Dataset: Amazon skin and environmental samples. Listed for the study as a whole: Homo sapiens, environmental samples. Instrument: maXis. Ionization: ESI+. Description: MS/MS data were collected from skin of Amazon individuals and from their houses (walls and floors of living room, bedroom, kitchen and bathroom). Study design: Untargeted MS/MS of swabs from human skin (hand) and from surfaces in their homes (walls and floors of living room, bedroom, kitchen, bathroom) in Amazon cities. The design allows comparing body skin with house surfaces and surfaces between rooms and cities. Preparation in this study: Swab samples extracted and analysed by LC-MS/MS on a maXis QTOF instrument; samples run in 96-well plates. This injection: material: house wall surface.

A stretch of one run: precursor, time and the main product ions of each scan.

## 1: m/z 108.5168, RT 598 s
[98.013, 1000]|[87.004, 652]|[100.958, 291]|[90.948, 286]|[77.994, 269]|
[86.004, 260]|[106.012, 238]|[97.949, 194]|[97.028, 185]

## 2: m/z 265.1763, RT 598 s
[265.175, 1000]|[165.112, 744]|[207.123, 594]|[241.122, 581]|[206.137, 544]|
[168.028, 513]|[148.091, 400]|[101.058, 375]|[194.126, 375]|[221.155, 375]|
[262.951, 369]|[185.884, 363]|[178.096, 356]|[154.096, 344]|[124.087, 337]|
[205.130, 337]|[97.096, 331]|[250.155, 331]|[244.011, 300]|[168.079, 294]|
[224.082, 294]|[247.896, 294]|[229.143, 281]|[170.992, 275]|[219.994, 269]|
[102.923, 262]|[221.980, 262]|[225.104, 262]

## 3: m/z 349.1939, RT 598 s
[349.197, 1000]|[325.671, 368]|[323.683, 332]|[327.140, 323]|[308.105, 309]|
[333.301, 273]|[315.668, 265]|[284.877, 256]|[212.093, 247]|[133.081, 242]|
[115.071, 238]|[218.861, 233]|[291.084, 233]|[296.119, 233]|[279.088, 224]|
[280.122, 220]|[290.162, 220]|[262.890, 215]|[222.902, 211]|[308.193, 206]|
[347.180, 202]|[325.054, 197]|[327.996, 193]|[342.133, 193]|[209.113, 188]|
[280.891, 188]|[309.199, 184]|[327.176, 184]

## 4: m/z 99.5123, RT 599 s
[97.009, 1000]|[87.003, 576]|[88.004, 498]|[98.006, 302]|[88.022, 274]|
[97.027, 208]|[89.002, 201]|[96.010, 181]|[79.019, 180]|[79.001, 134]|
[79.996, 109]|[78.007, 76]|[77.997, 70]|[92.948, 63]|[82.996, 61]|
[96.879, 60]|[90.949, 58]

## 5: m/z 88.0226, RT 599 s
[78.994, 1000]|[86.006, 925]|[76.933, 806]

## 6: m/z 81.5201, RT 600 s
[79.017, 1000]|[79.521, 99]|[78.885, 56]|[79.495, 51]

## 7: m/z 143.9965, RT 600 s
[125.986, 1000]|[143.996, 910]|[121.966, 723]|[84.959, 720]|[131.962, 543]|
[103.957, 417]|[115.962, 350]|[141.981, 323]|[117.982, 320]|[98.959, 293]|
[88.020, 273]|[104.010, 270]|[100.970, 237]|[97.994, 233]|[122.027, 227]|
[133.982, 220]|[124.961, 200]|[117.955, 197]|[135.986, 187]|[126.068, 183]|
[100.109, 180]|[99.968, 177]|[101.064, 173]|[119.908, 150]|[116.969, 147]|
[125.961, 143]|[130.965, 137]|[128.982, 133]

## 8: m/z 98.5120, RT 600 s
[87.003, 1000]|[77.999, 283]|[96.009, 234]|[97.009, 199]|[88.003, 172]|
[88.023, 69]

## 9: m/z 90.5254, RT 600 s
[88.022, 1000]|[79.017, 947]|[89.002, 219]|[87.004, 217]|[77.997, 112]|
[86.938, 76]

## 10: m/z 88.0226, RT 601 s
[86.005, 1000]|[78.000, 858]|[74.939, 335]|[78.069, 74]|[88.020, 68]

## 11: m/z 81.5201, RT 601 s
[79.018, 1000]|[79.522, 386]

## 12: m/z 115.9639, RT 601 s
[113.963, 1000]|[92.999, 944]|[114.022, 832]|[84.037, 809]|[94.011, 764]|
[97.969, 730]|[115.965, 663]|[83.951, 596]|[108.961, 596]|[95.002, 584]|
[82.994, 270]
